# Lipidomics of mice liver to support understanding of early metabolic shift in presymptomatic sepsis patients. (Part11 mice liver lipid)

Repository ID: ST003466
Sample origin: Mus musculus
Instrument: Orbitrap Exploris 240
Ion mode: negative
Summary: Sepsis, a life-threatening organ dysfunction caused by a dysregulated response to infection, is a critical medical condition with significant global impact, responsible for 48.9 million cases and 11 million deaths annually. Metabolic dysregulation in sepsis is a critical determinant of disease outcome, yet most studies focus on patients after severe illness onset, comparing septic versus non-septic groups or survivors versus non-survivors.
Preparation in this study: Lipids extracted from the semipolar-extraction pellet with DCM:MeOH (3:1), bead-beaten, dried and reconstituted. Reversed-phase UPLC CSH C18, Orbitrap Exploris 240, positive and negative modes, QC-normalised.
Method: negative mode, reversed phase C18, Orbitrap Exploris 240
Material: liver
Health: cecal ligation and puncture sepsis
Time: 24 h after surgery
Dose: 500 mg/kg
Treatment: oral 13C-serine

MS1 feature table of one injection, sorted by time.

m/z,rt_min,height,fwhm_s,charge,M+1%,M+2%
209.834,0.54,1.4e5,3,-,-,-
494.105,0.54,1.3e5,2,-,-,-
261.892,0.54,8.6e4,3,-,-,-
220.845,0.54,6.3e4,3,-,-,-
278.828,0.55,3.0e5,2,-,-,-
228.846,0.55,2.2e5,2,-,-,-
242.898,0.55,1.8e5,2,-,-,-
280.825,0.55,1.7e5,2,-,-,-
269.933,0.55,1.6e5,2,-,-,-
230.843,0.55,1.4e5,2,-,-,-
219.950,0.55,1.3e5,3,-,-,-
242.852,0.55,9.2e4,3,-,-,-
229.920,0.55,7.9e4,3,-,-,-
300.902,0.56,7.4e4,7,-,-,-
400.909,0.57,1.2e5,3,-,-,-
666.841,0.57,1.1e5,3,-,-,-
514.892,0.57,1.1e5,5,-,-,-
384.935,0.57,9.6e4,3,-,-,-
368.889,0.57,8.1e4,6,-,-,-
714.765,0.57,7.1e4,5,-,-,-
734.828,0.57,7.1e4,2,-,-,-
238.932,0.57,7.0e4,3,-,-,-
306.919,0.57,6.2e4,4,-,-,-
394.892,0.58,2.8e5,4,-,-,-
316.948,0.58,2.5e5,3,-,-,-
294.953,0.58,2.0e5,6,1,15,24
362.941,0.58,1.8e5,3,1,23,13
332.922,0.58,1.7e5,3,-,-,-
446.905,0.58,1.7e5,5,-,-,-
598.854,0.58,1.7e5,3,-,-,-
462.879,0.58,1.7e5,3,-,-,-
530.867,0.58,1.6e5,3,-,-,-
614.828,0.58,1.6e5,3,-,-,-
546.841,0.58,1.5e5,3,-,-,-
264.934,0.58,1.4e5,3,-,-,-
243.062,0.58,1.2e5,3,-,-,-
326.905,0.58,1.2e5,4,-,-,-
682.815,0.58,1.2e5,3,-,-,-
676.798,0.58,1.1e5,4,-,-,-
478.853,0.58,1.1e5,3,-,-,-
